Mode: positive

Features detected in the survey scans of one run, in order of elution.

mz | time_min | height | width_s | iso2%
125.971 | 12.84 | 1.1e1 | 5 | -
363.324 | 12.85 | 1.9e1 | 8 | -
274.871 | 12.86 | 7.1e0 | 3 | -
215.893 | 12.86 | 6.1e0 | 4 | -
137.996 | 12.86 | 6.1e0 | 4 | -
113.016 | 12.87 | 2.6e1 | 8 | -
101.010 | 12.89 | 1.0e1 | 5 | -
565.214 | 12.90 | 9.1e0 | 4 | -
182.195 | 12.90 | 6.9e0 | 6 | -
385.296 | 12.90 | 1.6e1 | 7 | -
159.969 | 12.90 | 1.1e1 | 5 | -
128.956 | 12.92 | 1.2e1 | 5 | -
102.131 | 12.92 | 8.1e0 | 6 | -
182.971 | 12.93 | 3.3e1 | 14 | -
100.962 | 12.93 | 1.2e1 | 4 | -
140.954 | 12.94 | 8.1e0 | 5 | -
102.091 | 12.95 | 9.8e0 | 5 | -
110.519 | 12.95 | 7.9e0 | 3 | -
102.097 | 12.96 | 1.1e1 | 5 | -
108.967 | 12.96 | 8.1e0 | 4 | -
223.992 | 12.97 | 1.9e1 | 3 | -
158.006 | 12.97 | 1.0e1 | 5 | -
101.013 | 12.98 | 1.0e1 | 6 | -
114.979 | 12.98 | 5.1e0 | 3 | -
111.521 | 12.99 | 4.6e1 | 14 | -
110.019 | 13.01 | 3.5e1 | 37 | -
241.890 | 13.01 | 2.1e1 | 10 | -
112.971 | 13.01 | 1.6e1 | 5 | -
284.913 | 13.01 | 1.1e1 | 4 | -
100.961 | 13.01 | 1.1e1 | 3 | -
102.127 | 13.01 | 5.1e0 | 5 | -
101.509 | 13.01 | 1.3e1 | 19 | -
111.523 | 13.05 | 4.9e1 | 6 | -
113.018 | 13.05 | 2.7e1 | 11 | -
130.971 | 13.05 | 1.0e1 | 7 | -
115.966 | 13.06 | 3.2e1 | 23 | -
112.090 | 13.06 | 8.1e0 | 5 | -
125.963 | 13.06 | 8.1e0 | 3 | -
114.973 | 13.06 | 5.6e0 | 3 | -
364.346 | 13.06 | 1.2e1 | 4 | -
185.980 | 13.06 | 9.1e0 | 5 | -
141.961 | 13.07 | 4.8e1 | 4 | -
509.293 | 13.07 | 2.1e1 | 5 | -
154.966 | 13.07 | 1.7e1 | 5 | -
101.072 | 13.07 | 1.0e1 | 3 | -
101.012 | 13.07 | 8.1e0 | 7 | -
158.963 | 13.08 | 2.7e1 | 13 | -
145.960 | 13.09 | 1.9e1 | 5 | -
102.088 | 13.10 | 9.3e0 | 5 | -
112.963 | 13.10 | 8.0e0 | 7 | -
244.892 | 13.10 | 6.1e0 | 4 | -
338.285 | 13.11 | 2.1e1 | 6 | -
184.986 | 13.12 | 4.8e1 | 9 | -
140.996 | 13.12 | 3.4e1 | 22 | -
284.908 | 13.12 | 1.3e1 | 7 | -
149.021 | 13.12 | 8.1e0 | 2 | -
363.323 | 13.12 | 6.1e0 | 6 | -
130.972 | 13.12 | 1.1e1 | 5 | -
100.012 | 13.14 | 1.7e1 | 5 | -
165.989 | 13.14 | 1.4e1 | 7 | -
114.972 | 13.14 | 7.1e0 | 4 | -
113.517 | 13.15 | 6.1e0 | 3 | -
178.996 | 13.16 | 1.4e1 | 8 | -
101.509 | 13.16 | 1.3e1 | 4 | -
137.967 | 13.16 | 1.1e1 | 4 | -
115.970 | 13.17 | 3.0e1 | 4 | -
338.287 | 13.17 | 2.5e1 | 4 | -
142.992 | 13.17 | 1.8e1 | 8 | -
565.216 | 13.17 | 9.1e0 | 4 | -
144.985 | 13.17 | 1.1e1 | 7 | -
161.976 | 13.17 | 5.2e0 | 5 | -
241.886 | 13.18 | 2.2e1 | 4 | -
156.991 | 13.18 | 1.2e1 | 2 | -
100.962 | 13.18 | 7.1e0 | 7 | -
143.962 | 13.19 | 4.8e1 | 40 | -
243.889 | 13.19 | 2.5e1 | 5 | -
112.518 | 13.20 | 3.1e1 | 28 | -
145.960 | 13.20 | 1.9e1 | 8 | -
182.972 | 13.21 | 3.7e1 | 5 | -
158.003 | 13.22 | 7.1e0 | 6 | -
113.525 | 13.22 | 5.1e0 | 3 | -
159.968 | 13.23 | 6.5e0 | 3 | -
145.955 | 13.23 | 2.1e1 | 7 | -
286.916 | 13.23 | 8.1e0 | 3 | -
100.968 | 13.23 | 6.9e0 | 5 | -
570.488 | 13.23 | 6.1e0 | 3 | -
101.510 | 13.24 | 1.5e1 | 5 | -
100.013 | 13.25 | 2.3e1 | 10 | -
112.964 | 13.25 | 1.0e1 | 3 | -
241.882 | 13.26 | 2.0e1 | 5 | -
113.015 | 13.27 | 2.7e1 | 18 | -
117.962 | 13.27 | 1.0e1 | 4 | -
178.991 | 13.27 | 9.1e0 | 6 | -
154.997 | 13.28 | 1.7e1 | 4 | -
102.127 | 13.28 | 7.4e0 | 4 | -
185.983 | 13.28 | 5.2e0 | 4 | -
145.957 | 13.29 | 2.8e1 | 3 | -
223.996 | 13.29 | 2.0e1 | 5 | -
101.507 | 13.29 | 1.5e1 | 5 | -
101.008 | 13.29 | 1.1e1 | 15 | -
155.973 | 13.30 | 7.1e0 | 4 | -
273.166 | 13.32 | 6.1e0 | 4 | -
114.014 | 13.32 | 6.1e0 | 5 | -
140.952 | 13.33 | 1.5e1 | 4 | -
156.999 | 13.33 | 8.1e0 | 5 | -
124.960 | 13.33 | 7.1e0 | 3 | -
158.964 | 13.34 | 2.2e1 | 4 | -
263.241 | 13.34 | 1.1e1 | 4 | -
126.972 | 13.34 | 7.1e0 | 5 | -
241.891 | 13.34 | 2.4e1 | 6 | -
101.968 | 13.34 | 9.1e0 | 2 | -
141.960 | 13.35 | 4.6e1 | 4 | -
182.973 | 13.36 | 3.1e1 | 4 | -
115.965 | 13.36 | 2.8e1 | 8 | -
141.965 | 13.38 | 4.7e1 | 6 | -
102.092 | 13.38 | 1.0e1 | 8 | -
138.984 | 13.39 | 1.2e1 | 5 | -
101.070 | 13.39 | 1.5e1 | 5 | -
137.967 | 13.39 | 1.3e1 | 10 | -
128.954 | 13.40 | 1.2e1 | 10 | -
286.909 | 13.40 | 7.1e0 | 7 | -
113.018 | 13.42 | 2.3e1 | 5 | -
102.507 | 13.42 | 7.1e0 | 4 | -
100.956 | 13.42 | 6.1e0 | 5 | -
115.969 | 13.43 | 2.7e1 | 8 | -
158.962 | 13.43 | 1.4e1 | 3 | -
114.017 | 13.43 | 9.1e0 | 6 | -
112.517 | 13.44 | 2.9e1 | 6 | -
100.014 | 13.45 | 2.0e1 | 9 | -
117.967 | 13.45 | 9.1e0 | 4 | -
282.917 | 13.45 | 6.1e0 | 5 | -
101.074 | 13.45 | 1.4e1 | 5 | -
178.997 | 13.45 | 1.0e1 | 3 | -
128.951 | 13.47 | 1.2e1 | 5 | -
302.982 | 13.48 | 2.3e1 | 5 | -
138.975 | 13.48 | 1.3e1 | 3 | -
312.263 | 13.49 | 4.2e1 | 4 | -
182.963 | 13.49 | 3.3e1 | 6 | -
578.188 | 13.50 | 1.1e1 | 4 | -
102.127 | 13.50 | 9.1e0 | 5 | -
110.518 | 13.50 | 6.1e0 | 3 | -
243.889 | 13.50 | 3.9e1 | 30 | -
158.964 | 13.51 | 2.6e1 | 4 | -
117.962 | 13.51 | 1.5e1 | 4 | -
536.177 | 13.51 | 1.2e1 | 4 | -
145.961 | 13.52 | 2.4e1 | 6 | -
466.272 | 13.53 | 2.6e1 | 6 | -
443.341 | 13.53 | 1.2e1 | 3 | -
144.985 | 13.53 | 1.1e1 | 4 | -
114.017 | 13.53 | 9.1e0 | 4 | -
715.193 | 13.53 | 7.1e0 | 5 | -
140.996 | 13.55 | 3.1e1 | 13 | -
505.256 | 13.56 | 4.4e1 | 5 | -
223.992 | 13.56 | 2.4e1 | 6 | -
101.070 | 13.56 | 1.7e1 | 4 | -
484.261 | 13.56 | 1.3e1 | 4 | -
337.282 | 13.56 | 3.0e1 | 6 | -
101.012 | 13.56 | 1.3e1 | 17 | -
102.132 | 13.56 | 6.1e0 | 5 | -
243.895 | 13.57 | 3.3e1 | 5 | -
483.280 | 13.58 | 4.4e1 | 4 | -
448.279 | 13.58 | 2.4e1 | 5 | -
639.144 | 13.58 | 1.5e1 | 4 | -
291.609 | 13.58 | 1.1e1 | 4 | -
144.989 | 13.58 | 1.1e1 | 2 | -
141.958 | 13.59 | 3.4e1 | 8 | -
270.602 | 13.59 | 1.4e1 | 7 | -
304.985 | 13.59 | 1.4e1 | 6 | -
685.119 | 13.59 | 8.1e0 | 3 | -
185.997 | 13.59 | 7.1e0 | 5 | -
112.519 | 13.60 | 3.3e1 | 21 | -
113.964 | 13.60 | 2.4e1 | 4 | -
100.961 | 13.60 | 7.1e0 | 3 | -
101.072 | 13.61 | 2.0e1 | 14 | -
115.966 | 13.62 | 3.2e1 | 21 | -
137.967 | 13.62 | 1.1e1 | 9 | -
538.207 | 13.62 | 1.0e1 | 4 | -
128.957 | 13.63 | 1.2e1 | 11 | -
223.995 | 13.65 | 1.9e1 | 3 | -
101.510 | 13.65 | 1.4e1 | 4 | -
640.120 | 13.65 | 5.8e0 | 6 | -
245.885 | 13.66 | 2.0e1 | 5 | -
578.194 | 13.66 | 1.8e1 | 5 | -
300.988 | 13.66 | 1.2e1 | 5 | -
433.232 | 13.66 | 6.1e0 | 4 | -
130.968 | 13.66 | 6.1e0 | 7 | -
142.996 | 13.66 | 1.6e1 | 4 | -
109.522 | 13.66 | 6.1e0 | 4 | -
536.193 | 13.67 | 1.9e1 | 6 | -
161.978 | 13.67 | 7.1e0 | 6 | -
313.268 | 13.68 | 1.4e1 | 4 | -
158.961 | 13.68 | 1.2e1 | 6 | -
101.965 | 13.68 | 7.1e0 | 4 | -
141.990 | 13.69 | 1.9e1 | 5 | -
256.910 | 13.69 | 9.1e0 | 5 | -
540.203 | 13.70 | 3.0e1 | 7 | -
110.020 | 13.70 | 2.5e1 | 17 | -
101.508 | 13.70 | 1.2e1 | 3 | -
538.194 | 13.70 | 1.1e1 | 6 | -
154.969 | 13.70 | 1.1e1 | 5 | -
